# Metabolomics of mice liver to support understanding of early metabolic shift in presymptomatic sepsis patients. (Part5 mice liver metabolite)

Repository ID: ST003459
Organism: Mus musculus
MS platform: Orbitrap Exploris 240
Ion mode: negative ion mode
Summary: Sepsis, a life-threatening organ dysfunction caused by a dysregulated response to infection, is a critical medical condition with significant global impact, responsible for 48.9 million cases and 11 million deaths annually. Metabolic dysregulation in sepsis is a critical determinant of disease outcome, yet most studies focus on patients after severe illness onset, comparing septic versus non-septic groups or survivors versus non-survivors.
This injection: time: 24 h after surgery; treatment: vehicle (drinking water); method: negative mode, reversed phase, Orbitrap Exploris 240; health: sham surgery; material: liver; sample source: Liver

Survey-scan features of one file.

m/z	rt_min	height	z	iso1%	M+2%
216.870	12.24	3.9e4	-	-	-
654.721	12.24	3.4e4	-	-	-
305.861	12.25	5.5e4	-	-	-
309.857	12.26	4.9e4	-	-	-
464.803	12.26	4.4e4	-	-	-
178.961	12.26	3.7e4	-	-	-
209.918	12.26	3.4e4	-	-	-
305.870	12.27	3.7e4	-	-	-
102.933	12.28	6.9e4	-	-	-
146.884	12.28	3.7e4	-	-	-
524.775	12.30	4.9e4	-	-	-
500.784	12.30	4.0e4	-	-	-
184.890	12.30	3.9e4	-	-	-
489.826	12.30	3.7e4	-	-	-
324.908	12.30	3.7e4	-	-	-
476.831	12.31	5.8e4	-	-	-
624.755	12.33	3.6e4	-	-	-
793.690	12.34	4.6e4	-	-	-
343.893	12.34	4.0e4	-	-	-
417.849	12.34	3.7e4	-	-	-
657.717	12.35	4.6e4	-	-	-
393.894	12.35	4.4e4	-	-	-
285.853	12.35	4.3e4	-	-	-
165.894	12.36	4.3e4	-	-	-
259.872	12.36	3.8e4	-	-	-
201.867	12.36	3.7e4	-	-	-
342.854	12.37	4.5e4	-	-	-
579.814	12.37	4.1e4	-	-	-
507.876	12.37	3.9e4	-	-	-
418.846	12.37	3.5e4	-	-	-
189.940	12.37	3.5e4	-	-	-
200.859	12.39	8.6e4	-	-	-
464.164	12.39	7.5e4	-	-	-
468.817	12.39	3.3e4	-	-	-
98.939	12.40	1.5e5	-	-	-
132.923	12.40	1.3e5	-	-	-
158.939	12.40	7.3e4	-	-	-
262.858	12.40	5.9e4	-	-	-
86.947	12.40	5.9e4	-	-	-
202.929	12.40	5.1e4	-	-	-
